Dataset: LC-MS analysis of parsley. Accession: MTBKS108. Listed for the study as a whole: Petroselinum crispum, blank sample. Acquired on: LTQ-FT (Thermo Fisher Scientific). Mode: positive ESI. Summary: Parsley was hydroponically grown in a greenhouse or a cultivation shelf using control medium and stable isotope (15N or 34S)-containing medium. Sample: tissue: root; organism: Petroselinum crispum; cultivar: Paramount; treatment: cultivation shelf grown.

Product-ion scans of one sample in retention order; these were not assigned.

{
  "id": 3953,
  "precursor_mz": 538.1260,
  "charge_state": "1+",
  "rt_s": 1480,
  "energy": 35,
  "peakList": [[231.0795, 6], [306.0599, 11], [317.0870, 5], [334.1434, 100], [409.0900, 69], [520.2971, 11]]
}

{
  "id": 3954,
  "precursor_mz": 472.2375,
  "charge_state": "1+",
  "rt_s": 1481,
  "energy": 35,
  "peakList": [[174.1504, 14], [208.8851, 6], [245.2516, 12], [258.0075, 5], [258.9477, 10], [259.8649, 6], [263.9869, 100], [265.0988, 15], [295.0963, 22], [296.0390, 6], [339.7951, 13], [341.0732, 5], [342.1150, 5], [358.9545, 7], [426.3488, 8], [427.0185, 6], [429.1118, 5], [454.7328, 11]]
}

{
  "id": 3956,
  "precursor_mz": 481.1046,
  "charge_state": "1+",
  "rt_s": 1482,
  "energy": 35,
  "peakList": [[335.0651, 3], [352.1154, 100], [463.2643, 7]]
}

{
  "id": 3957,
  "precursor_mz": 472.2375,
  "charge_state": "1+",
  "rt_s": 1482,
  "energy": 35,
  "peakList": [[174.0847, 11], [240.9549, 3], [245.2357, 11], [259.1230, 15], [264.2161, 100], [276.6960, 3], [294.2282, 4], [295.0637, 33], [339.3521, 7], [339.9829, 11], [340.8946, 2], [358.3814, 10], [359.3541, 3], [368.0462, 3], [426.2758, 4], [427.1355, 2], [453.4768, 3], [454.3177, 7]]
}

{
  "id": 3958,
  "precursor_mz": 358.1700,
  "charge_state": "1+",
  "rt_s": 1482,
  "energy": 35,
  "peakList": [[114.9868, 7], [132.8738, 2], [150.0114, 3], [162.8660, 2], [178.8982, 4], [195.1499, 2], [208.8412, 12], [225.9731, 2], [240.9011, 2], [257.9353, 6], [258.7941, 30], [294.1384, 12], [295.0057, 100], [339.3807, 5], [340.0244, 3], [340.6796, 50]]
}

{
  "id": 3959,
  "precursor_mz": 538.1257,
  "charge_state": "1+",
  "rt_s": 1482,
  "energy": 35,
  "peakList": [[231.1496, 7], [306.1589, 11], [317.0828, 4], [334.1523, 100], [409.1015, 69], [520.2095, 10]]
}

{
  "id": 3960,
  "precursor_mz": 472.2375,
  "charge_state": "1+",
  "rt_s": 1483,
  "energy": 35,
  "peakList": [[163.1291, 3], [245.1625, 17], [246.2692, 3], [257.7864, 4], [258.7274, 10], [264.1610, 100], [265.1694, 20], [294.8647, 33], [325.2693, 3], [339.8132, 13], [342.0540, 7], [358.2983, 4], [426.1895, 3], [427.2559, 6], [453.3564, 3], [454.1766, 10], [455.1974, 10], [464.7636, 3]]
}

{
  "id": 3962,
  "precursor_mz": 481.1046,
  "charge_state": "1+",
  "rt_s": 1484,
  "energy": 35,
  "peakList": [[335.1156, 2], [352.1163, 100], [463.1961, 7]]
}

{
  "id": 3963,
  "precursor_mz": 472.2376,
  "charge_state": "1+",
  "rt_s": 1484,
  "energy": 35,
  "peakList": [[132.0773, 3], [174.0784, 14], [208.9266, 4], [245.2056, 14], [258.9851, 13], [264.1230, 100], [276.8933, 3], [294.3694, 6], [295.0214, 24], [324.2024, 3], [340.1839, 6], [340.8867, 3], [358.3516, 11], [425.1129, 4], [426.2722, 6], [453.1675, 3], [454.3250, 6], [455.3455, 3]]
}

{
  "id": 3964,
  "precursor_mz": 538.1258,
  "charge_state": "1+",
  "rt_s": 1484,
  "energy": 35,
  "peakList": [[231.1658, 6], [306.1604, 11], [317.1101, 4], [334.1302, 100], [409.1337, 65], [520.2083, 11]]
}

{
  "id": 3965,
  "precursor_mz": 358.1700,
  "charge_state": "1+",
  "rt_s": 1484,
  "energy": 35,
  "peakList": [[114.9963, 8], [133.0005, 2], [149.9574, 2], [162.8735, 3], [178.9669, 2], [208.8212, 15], [225.9507, 4], [258.1480, 11], [258.8811, 29], [276.9036, 3], [294.2815, 22], [295.0685, 100], [338.7945, 2], [339.6548, 5]]
}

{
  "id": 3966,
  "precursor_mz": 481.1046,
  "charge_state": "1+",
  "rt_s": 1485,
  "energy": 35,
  "peakList": [[352.1467, 100], [353.1396, 16], [463.2245, 6], [464.2701, 2]]
}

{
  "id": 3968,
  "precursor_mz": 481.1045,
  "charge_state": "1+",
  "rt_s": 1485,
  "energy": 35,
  "peakList": [[335.1036, 3], [352.1345, 100], [463.2785, 6]]
}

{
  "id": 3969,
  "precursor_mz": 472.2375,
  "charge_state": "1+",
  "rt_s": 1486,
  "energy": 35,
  "peakList": [[174.2173, 4], [218.0922, 3], [222.8348, 2], [229.1920, 2], [245.1223, 8], [259.2537, 3], [264.1158, 100], [294.9200, 19], [339.9297, 14], [340.7610, 5], [358.2855, 6], [359.4020, 3], [368.2737, 3], [400.4540, 3], [426.1096, 6], [436.3479, 2], [453.2947, 3], [454.4379, 15]]
}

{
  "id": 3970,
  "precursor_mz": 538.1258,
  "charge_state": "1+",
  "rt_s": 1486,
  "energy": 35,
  "peakList": [[231.0465, 6], [306.0473, 11], [317.0532, 5], [334.0449, 100], [409.1677, 72], [520.2363, 12]]
}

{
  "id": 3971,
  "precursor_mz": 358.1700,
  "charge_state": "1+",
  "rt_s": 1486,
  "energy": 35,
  "peakList": [[115.0399, 9], [132.9700, 2], [150.0774, 4], [178.9264, 3], [196.0880, 2], [208.8433, 14], [240.8104, 2], [258.3257, 16], [258.9638, 29], [292.2097, 2], [294.1625, 15], [294.9553, 100], [338.7164, 2], [339.7536, 8], [340.6837, 72]]
}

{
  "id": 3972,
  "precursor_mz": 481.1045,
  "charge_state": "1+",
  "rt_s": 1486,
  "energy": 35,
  "peakList": [[352.1049, 100], [353.1255, 17], [463.1881, 6]]
}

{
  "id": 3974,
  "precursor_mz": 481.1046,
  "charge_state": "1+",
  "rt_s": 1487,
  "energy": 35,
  "peakList": [[335.1490, 2], [352.1175, 100], [463.2009, 6]]
}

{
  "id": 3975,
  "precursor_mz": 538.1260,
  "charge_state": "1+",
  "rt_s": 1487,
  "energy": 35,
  "peakList": [[231.1018, 8], [306.1143, 12], [317.1505, 6], [334.0440, 100], [409.0933, 74], [520.2600, 12]]
}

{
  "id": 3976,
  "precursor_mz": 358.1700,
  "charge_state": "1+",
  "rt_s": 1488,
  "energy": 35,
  "peakList": [[114.9645, 7], [150.0278, 4], [178.9772, 3], [208.9909, 10], [226.0587, 2], [258.0251, 8], [258.9067, 31], [294.9026, 100], [340.3333, 30], [341.0248, 24]]
}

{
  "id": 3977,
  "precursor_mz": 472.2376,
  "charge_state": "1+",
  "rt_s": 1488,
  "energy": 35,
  "peakList": [[174.1561, 13], [199.0145, 3], [241.0520, 6], [245.1519, 12], [257.9375, 9], [258.9654, 18], [264.1162, 100], [294.9876, 30], [339.3654, 11], [340.1307, 8], [340.9881, 4], [358.2198, 4], [426.0247, 9], [430.2019, 3], [436.4113, 4], [451.7754, 3], [453.6870, 14], [454.5247, 7]]
}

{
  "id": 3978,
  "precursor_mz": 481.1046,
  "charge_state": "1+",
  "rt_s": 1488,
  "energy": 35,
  "peakList": [[352.1175, 100], [353.1137, 17], [463.1850, 6]]
}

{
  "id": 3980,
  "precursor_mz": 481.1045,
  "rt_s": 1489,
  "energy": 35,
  "peakList": [[352.1263, 100], [463.1617, 7]]
}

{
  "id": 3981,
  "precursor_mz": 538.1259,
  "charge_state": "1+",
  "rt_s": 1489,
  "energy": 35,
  "peakList": [[231.0659, 8], [306.0673, 11], [317.1562, 5], [334.0402, 100], [409.0963, 71], [520.2621, 9]]
}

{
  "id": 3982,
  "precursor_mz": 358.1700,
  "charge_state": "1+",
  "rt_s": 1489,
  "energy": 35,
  "peakList": [[115.0027, 8], [150.0392, 3], [162.8100, 3], [178.9051, 3], [208.9009, 15], [226.1122, 4], [258.1109, 7], [258.9252, 32], [276.8341, 3], [294.3261, 23], [294.9714, 100], [339.8013, 8], [340.7831, 59]]
}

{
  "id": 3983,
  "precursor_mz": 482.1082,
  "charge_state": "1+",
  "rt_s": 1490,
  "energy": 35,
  "peakList": [[352.1407, 100], [353.1575, 17], [463.2061, 6]]
}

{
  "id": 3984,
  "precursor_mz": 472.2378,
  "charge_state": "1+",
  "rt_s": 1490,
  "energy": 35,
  "peakList": [[174.0644, 9], [209.1020, 9], [222.7586, 11], [245.0656, 16], [264.0738, 100], [294.9618, 46], [301.3083, 8], [339.3523, 17], [358.1403, 11], [368.1761, 15], [422.1576, 6], [425.2476, 14], [426.1515, 17], [426.8191, 7], [428.1121, 10], [453.3854, 7], [454.3590, 28], [455.3940, 6]]
}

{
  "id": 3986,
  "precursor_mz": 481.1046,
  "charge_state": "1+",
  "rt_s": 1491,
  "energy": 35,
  "peakList": [[334.1418, 2], [335.0352, 3], [352.1400, 100], [463.2876, 7]]
}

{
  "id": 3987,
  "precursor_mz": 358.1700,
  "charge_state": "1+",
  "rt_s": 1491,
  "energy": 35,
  "peakList": [[114.9952, 8], [150.0851, 4], [162.9452, 3], [196.1538, 2], [208.8197, 16], [226.0271, 3], [241.0034, 4], [257.9349, 6], [258.7873, 39], [276.7598, 3], [294.3668, 31], [295.0280, 100], [340.0194, 9], [340.8778, 50]]
}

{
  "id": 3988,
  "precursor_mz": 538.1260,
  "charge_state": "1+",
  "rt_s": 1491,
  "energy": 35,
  "peakList": [[231.1155, 6], [306.1712, 11], [317.1198, 6], [334.0884, 100], [409.1714, 67], [520.2585, 11]]
}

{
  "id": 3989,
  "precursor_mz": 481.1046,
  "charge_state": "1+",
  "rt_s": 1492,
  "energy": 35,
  "peakList": [[352.1010, 100], [353.2153, 17], [463.2284, 7]]
}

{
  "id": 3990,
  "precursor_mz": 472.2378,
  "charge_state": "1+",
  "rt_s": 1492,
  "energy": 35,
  "peakList": [[157.2031, 6], [174.1951, 13], [223.1287, 5], [240.9333, 5], [258.7595, 21], [264.1201, 100], [295.1579, 17], [339.1939, 4], [339.8346, 13], [340.9651, 8], [368.1151, 22], [404.8625, 7], [422.3788, 6], [426.0764, 6], [454.1276, 10], [455.1866, 5], [460.9015, 7], [462.3194, 4]]
}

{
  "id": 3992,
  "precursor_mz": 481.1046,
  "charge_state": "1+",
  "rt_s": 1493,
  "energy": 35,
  "peakList": [[352.1078, 100], [463.2103, 6]]
}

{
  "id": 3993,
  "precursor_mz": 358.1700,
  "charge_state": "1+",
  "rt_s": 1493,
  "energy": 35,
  "peakList": [[114.9799, 9], [150.0953, 3], [162.8878, 3], [178.8171, 3], [208.8939, 14], [226.0943, 3], [240.9799, 3], [257.8609, 5], [258.7438, 42], [294.2272, 19], [295.0185, 100], [339.7102, 7], [340.7170, 54]]
}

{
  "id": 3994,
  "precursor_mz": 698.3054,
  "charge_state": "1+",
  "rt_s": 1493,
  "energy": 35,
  "peakList": [[284.2205, 12], [434.1604, 60], [460.3979, 12], [476.1851, 37], [494.4905, 15], [497.9559, 10], [506.0931, 9], [536.4023, 24], [564.3935, 17], [566.1793, 100], [588.3318, 10], [595.8239, 11], [607.9393, 49], [608.5421, 14], [662.3234, 10], [664.5776, 19], [679.7308, 10], [689.6900, 24]]
}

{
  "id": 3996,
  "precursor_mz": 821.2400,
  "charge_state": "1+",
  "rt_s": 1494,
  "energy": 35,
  "peakList": [[333.9933, 62], [379.6598, 21], [415.4650, 26], [422.2534, 23], [509.4297, 31], [553.4019, 51], [597.0506, 15], [644.7818, 37], [653.7425, 64], [656.4623, 91], [688.2192, 17], [690.4457, 21], [720.7291, 35], [776.3885, 100]]
}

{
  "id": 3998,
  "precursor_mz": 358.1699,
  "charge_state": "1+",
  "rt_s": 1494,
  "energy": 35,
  "peakList": [[114.8797, 9], [150.1019, 3], [162.9400, 2], [208.9903, 13], [226.1002, 3], [240.9862, 4], [258.1856, 12], [258.8913, 35], [293.2986, 2], [294.3285, 20], [295.0705, 100], [339.6559, 5], [340.7570, 47]]
}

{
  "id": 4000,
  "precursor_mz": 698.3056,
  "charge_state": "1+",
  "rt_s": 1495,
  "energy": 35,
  "peakList": [[278.2946, 30], [279.9041, 19], [356.7847, 24], [368.8615, 32], [374.3964, 26], [433.2139, 43], [434.2564, 56], [459.9830, 18], [466.5230, 83], [476.3290, 28], [535.3740, 15], [548.3394, 88], [565.4833, 54], [590.5098, 15], [608.3737, 100], [632.1102, 17], [661.4182, 26], [680.3986, 32]]
}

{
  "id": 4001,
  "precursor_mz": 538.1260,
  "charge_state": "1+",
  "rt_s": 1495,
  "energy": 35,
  "peakList": [[231.1776, 6], [306.0703, 12], [317.1271, 5], [334.0394, 100], [368.1008, 8], [395.0461, 8], [409.0861, 72], [471.9887, 3], [520.3235, 12]]
}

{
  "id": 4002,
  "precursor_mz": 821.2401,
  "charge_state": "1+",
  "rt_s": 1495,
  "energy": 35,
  "peakList": [[301.1027, 26], [344.4561, 53], [610.8080, 49], [804.6785, 100]]
}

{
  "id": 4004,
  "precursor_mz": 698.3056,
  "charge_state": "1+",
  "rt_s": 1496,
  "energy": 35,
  "peakList": [[302.1337, 15], [373.8757, 15], [432.6533, 23], [434.3996, 11], [476.0145, 75], [496.3210, 38], [516.4522, 24], [518.2134, 16], [564.3708, 12], [565.0954, 19], [566.2687, 59], [583.5426, 59], [607.3228, 62], [608.5056, 100], [637.1378, 31], [651.2778, 46], [679.3796, 13], [681.2430, 12]]
}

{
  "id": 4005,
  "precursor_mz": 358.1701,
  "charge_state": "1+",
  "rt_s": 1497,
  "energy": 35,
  "peakList": [[114.9698, 7], [150.0749, 2], [178.8089, 3], [208.8902, 12], [225.9785, 3], [240.9210, 3], [257.9459, 4], [258.8040, 31], [294.8598, 100], [339.8378, 6], [340.8194, 42]]
}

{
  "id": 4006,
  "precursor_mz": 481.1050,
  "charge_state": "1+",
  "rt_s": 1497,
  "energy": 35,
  "peakList": [[334.0878, 2], [335.0423, 3], [352.1400, 100], [463.2857, 7]]
}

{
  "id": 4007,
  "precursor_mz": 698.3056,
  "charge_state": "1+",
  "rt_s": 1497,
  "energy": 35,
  "peakList": [[220.9913, 35], [298.0736, 15], [302.2502, 47], [344.2245, 8], [345.2340, 18], [363.2142, 27], [399.0636, 40], [476.5381, 100], [477.4757, 30], [493.1295, 14], [507.1765, 6], [512.7857, 9], [553.9056, 12], [566.4505, 74], [567.5638, 14], [608.2454, 19], [609.3659, 36]]
}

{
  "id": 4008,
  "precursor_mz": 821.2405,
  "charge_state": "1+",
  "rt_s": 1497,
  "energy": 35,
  "peakList": [[492.6457, 36], [514.1151, 31], [689.0127, 100], [803.2864, 76]]
}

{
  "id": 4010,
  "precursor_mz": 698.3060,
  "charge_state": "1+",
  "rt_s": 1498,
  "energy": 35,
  "peakList": [[302.3152, 25], [476.3437, 30], [496.3163, 38], [566.3771, 100], [608.4212, 34], [662.1909, 21]]
}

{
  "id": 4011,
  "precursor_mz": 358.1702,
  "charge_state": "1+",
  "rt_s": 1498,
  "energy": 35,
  "peakList": [[114.9885, 9], [132.9952, 2], [150.0744, 3], [162.8874, 3], [209.0129, 12], [226.0632, 4], [241.0550, 3], [258.0382, 9], [258.7957, 39], [276.9567, 3], [294.3647, 24], [295.0704, 100], [339.1501, 3], [339.8223, 4], [340.6627, 51]]
}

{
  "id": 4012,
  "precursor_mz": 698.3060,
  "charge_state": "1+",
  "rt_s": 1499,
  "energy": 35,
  "peakList": [[434.4608, 20], [455.2094, 48], [477.4613, 16], [537.2835, 16], [551.5003, 31], [566.2432, 100], [597.5075, 53], [608.3890, 82], [609.3714, 34], [624.9542, 25], [662.4211, 25]]
}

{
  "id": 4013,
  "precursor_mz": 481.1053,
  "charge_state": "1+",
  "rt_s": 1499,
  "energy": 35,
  "peakList": [[352.1170, 100], [463.2046, 7]]
}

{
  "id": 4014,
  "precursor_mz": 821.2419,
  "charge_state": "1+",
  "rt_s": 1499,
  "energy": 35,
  "peakList": [[299.3304, 23], [471.5175, 38], [477.0090, 25], [555.5761, 89], [688.1982, 56], [803.5106, 100]]
}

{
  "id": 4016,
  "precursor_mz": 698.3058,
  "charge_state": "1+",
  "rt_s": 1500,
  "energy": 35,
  "peakList": [[302.0547, 36], [317.9970, 27], [434.4129, 100], [565.5299, 31], [608.6014, 48], [609.4123, 22], [680.4549, 33]]
}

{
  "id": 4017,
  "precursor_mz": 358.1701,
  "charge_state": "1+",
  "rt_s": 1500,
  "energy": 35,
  "peakList": [[115.0331, 6], [150.0388, 3], [162.9480, 2], [178.9821, 2], [208.8692, 13], [240.9853, 3], [258.0096, 5], [258.7592, 33], [294.8926, 100], [340.1704, 11], [340.8094, 35]]
}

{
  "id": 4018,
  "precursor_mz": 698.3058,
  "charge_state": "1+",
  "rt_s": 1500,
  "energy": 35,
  "peakList": [[295.8720, 17], [369.8862, 13], [419.0560, 12], [476.0243, 76], [477.4633, 94], [549.9937, 26], [566.1472, 100], [566.9783, 53], [570.4066, 40], [608.4768, 51], [635.1470, 51], [652.5565, 22], [667.2523, 22]]
}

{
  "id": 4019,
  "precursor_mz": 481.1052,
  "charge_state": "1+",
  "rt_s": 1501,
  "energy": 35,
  "peakList": [[352.1443, 100], [463.2189, 7]]
}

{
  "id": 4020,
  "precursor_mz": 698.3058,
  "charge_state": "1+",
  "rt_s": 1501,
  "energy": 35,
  "peakList": [[294.2782, 2], [360.2746, 31], [530.1851, 100]]
}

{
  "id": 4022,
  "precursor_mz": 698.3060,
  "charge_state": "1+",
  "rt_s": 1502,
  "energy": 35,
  "peakList": [[474.7315, 25], [476.1398, 31], [486.3483, 41], [546.9133, 82], [566.4444, 58], [594.2694, 100], [605.8716, 49]]
}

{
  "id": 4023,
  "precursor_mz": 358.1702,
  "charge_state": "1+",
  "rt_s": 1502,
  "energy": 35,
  "peakList": [[114.9272, 10], [150.0573, 3], [162.9603, 3], [178.9513, 3], [208.8507, 16], [225.9998, 3], [241.0529, 2], [258.0087, 9], [258.8117, 39], [295.0922, 100], [340.2119, 19], [340.8238, 37]]
}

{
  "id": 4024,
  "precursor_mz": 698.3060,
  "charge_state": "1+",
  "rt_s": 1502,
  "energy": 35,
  "peakList": [[346.1248, 11], [434.3289, 27], [435.4679, 35], [469.5486, 14], [473.2072, 32], [529.3819, 16], [566.3172, 85], [570.0579, 10], [599.4209, 56], [604.9249, 35], [608.5895, 100], [635.1309, 13], [645.5115, 7], [653.1607, 35], [680.6125, 21]]
}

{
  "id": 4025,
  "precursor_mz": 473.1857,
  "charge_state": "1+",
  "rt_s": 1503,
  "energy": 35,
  "peakList": [[174.0804, 11], [258.9202, 25], [264.0331, 100], [265.1923, 13], [277.7904, 4], [294.2272, 7], [295.0253, 44], [325.1394, 4], [339.8303, 21], [340.6771, 6], [359.0287, 3], [368.2464, 42], [395.1276, 10], [425.3836, 4], [426.1736, 10], [427.2905, 3], [454.2321, 5], [455.2520, 5]]
}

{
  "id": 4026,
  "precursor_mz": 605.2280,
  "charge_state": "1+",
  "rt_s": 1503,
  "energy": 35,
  "peakList": [[229.0554, 20], [234.2861, 14], [264.1145, 18], [265.1512, 100], [266.1972, 6], [295.0769, 26], [355.3688, 12], [396.2910, 9], [397.4142, 6], [419.4156, 9], [454.9257, 20], [472.2084, 25], [491.0474, 7], [525.0109, 15], [527.2182, 28], [539.0176, 14], [540.4528, 15], [586.5723, 32]]
}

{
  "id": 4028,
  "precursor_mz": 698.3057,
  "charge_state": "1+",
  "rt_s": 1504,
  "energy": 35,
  "peakList": [[566.4947, 100]]
}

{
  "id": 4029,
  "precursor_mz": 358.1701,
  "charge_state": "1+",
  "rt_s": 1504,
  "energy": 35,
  "peakList": [[114.9272, 8], [133.0024, 2], [163.0074, 3], [178.9272, 3], [208.8891, 13], [226.0724, 3], [257.9189, 5], [258.8703, 36], [294.1388, 12], [295.0297, 100], [339.7651, 9], [340.7002, 47]]
}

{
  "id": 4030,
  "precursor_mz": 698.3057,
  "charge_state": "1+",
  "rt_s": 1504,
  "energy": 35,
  "peakList": [[359.2277, 29], [428.8347, 19], [477.2767, 40], [519.4583, 43], [527.9647, 43], [566.4016, 32], [567.1594, 28], [586.5633, 100], [609.4816, 100], [668.6614, 20], [681.1705, 27]]
}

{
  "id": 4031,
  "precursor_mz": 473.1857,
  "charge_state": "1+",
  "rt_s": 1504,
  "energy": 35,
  "peakList": [[174.1027, 8], [209.0112, 3], [245.1220, 3], [258.3135, 10], [259.1177, 7], [264.0347, 100], [264.9898, 4], [294.9200, 22], [324.2665, 3], [340.0938, 9], [345.2539, 9], [368.3705, 55], [395.2025, 5], [414.4758, 3], [426.1410, 8], [427.2234, 4], [454.3491, 3], [455.2830, 7]]
}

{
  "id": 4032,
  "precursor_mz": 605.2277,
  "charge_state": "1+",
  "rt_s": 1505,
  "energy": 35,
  "peakList": [[213.1611, 12], [228.8605, 8], [258.7935, 25], [264.9779, 100], [294.9849, 39], [308.6968, 14], [341.1502, 16], [395.2186, 22], [396.0959, 34], [426.2048, 23], [433.4460, 16], [458.3167, 8], [460.9179, 14], [472.0647, 13], [473.3499, 8], [528.1467, 8], [558.3173, 9], [587.2376, 9]]
}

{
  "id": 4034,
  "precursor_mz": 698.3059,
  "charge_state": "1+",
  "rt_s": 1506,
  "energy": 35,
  "peakList": [[366.3162, 55], [434.4336, 52], [566.1315, 100]]
}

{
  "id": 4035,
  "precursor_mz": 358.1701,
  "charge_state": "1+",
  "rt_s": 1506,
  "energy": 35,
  "peakList": [[114.9755, 8], [150.0702, 3], [162.9709, 2], [178.8552, 3], [208.8311, 17], [226.0396, 3], [240.8946, 3], [257.8151, 5], [258.8633, 40], [294.3010, 20], [295.0739, 100]]
}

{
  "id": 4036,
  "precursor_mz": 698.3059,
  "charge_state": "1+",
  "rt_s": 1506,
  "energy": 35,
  "peakList": [[251.1596, 19], [280.8461, 14], [405.3064, 40], [434.4409, 57], [435.4822, 35], [439.0636, 28], [476.3271, 35], [498.1902, 9], [510.2103, 17], [523.0040, 12], [549.3817, 20], [566.0927, 100], [567.4557, 39], [570.1220, 9], [607.8971, 49], [609.1823, 23]]
}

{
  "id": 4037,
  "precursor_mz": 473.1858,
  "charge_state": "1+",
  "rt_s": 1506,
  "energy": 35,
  "peakList": [[174.2220, 6], [245.2502, 6], [258.7740, 17], [264.0101, 100], [265.1768, 19], [294.9933, 27], [325.1134, 15], [339.3087, 6], [340.0992, 7], [340.9569, 10], [368.0115, 20], [368.8115, 20], [395.2077, 8], [426.1736, 11], [427.1095, 13], [450.9257, 6], [454.4389, 10], [455.4211, 6]]
}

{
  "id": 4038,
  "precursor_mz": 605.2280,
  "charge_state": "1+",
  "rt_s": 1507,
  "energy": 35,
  "peakList": [[189.2178, 26], [231.2418, 75], [236.1207, 33], [265.0832, 88], [276.9799, 38], [319.0947, 43], [340.8939, 42], [354.2499, 54], [359.1911, 100], [395.2866, 26], [397.1893, 30], [408.0148, 26], [454.5177, 79], [495.1323, 26], [527.1950, 50], [552.5786, 33], [558.9225, 30], [587.2747, 78]]
}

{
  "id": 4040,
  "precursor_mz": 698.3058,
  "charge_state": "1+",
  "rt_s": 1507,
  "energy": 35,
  "peakList": [[344.3537, 21], [434.1299, 100], [434.7657, 12], [566.7917, 32], [608.6284, 8], [680.4752, 21]]
}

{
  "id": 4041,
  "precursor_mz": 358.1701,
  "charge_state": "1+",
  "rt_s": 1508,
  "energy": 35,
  "peakList": [[114.9676, 7], [150.0410, 3], [179.0906, 2], [208.8177, 15], [240.8951, 2], [257.7464, 5], [258.8174, 43], [294.8865, 100], [339.7391, 5], [340.8239, 42]]
}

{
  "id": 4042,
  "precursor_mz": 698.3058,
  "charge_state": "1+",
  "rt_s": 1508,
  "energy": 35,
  "peakList": [[323.2686, 9], [363.3955, 8], [395.1501, 10], [398.2862, 29], [432.2656, 7], [434.3907, 61], [472.4187, 6], [476.3519, 100], [519.1248, 15], [552.1520, 7], [565.9766, 77], [566.8339, 11], [567.4525, 15], [623.4570, 25], [680.5930, 69]]
}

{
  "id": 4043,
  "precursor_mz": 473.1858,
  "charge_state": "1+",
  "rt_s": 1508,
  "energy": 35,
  "peakList": [[174.0437, 20], [232.0367, 6], [245.0734, 14], [258.7180, 23], [264.0926, 100], [264.8392, 12], [295.0595, 28], [324.3467, 5], [340.1292, 20], [340.7526, 11], [353.2521, 6], [368.1547, 73], [368.9063, 23], [372.1269, 6], [396.7106, 9], [406.9148, 21], [427.2474, 11], [455.1346, 22]]
}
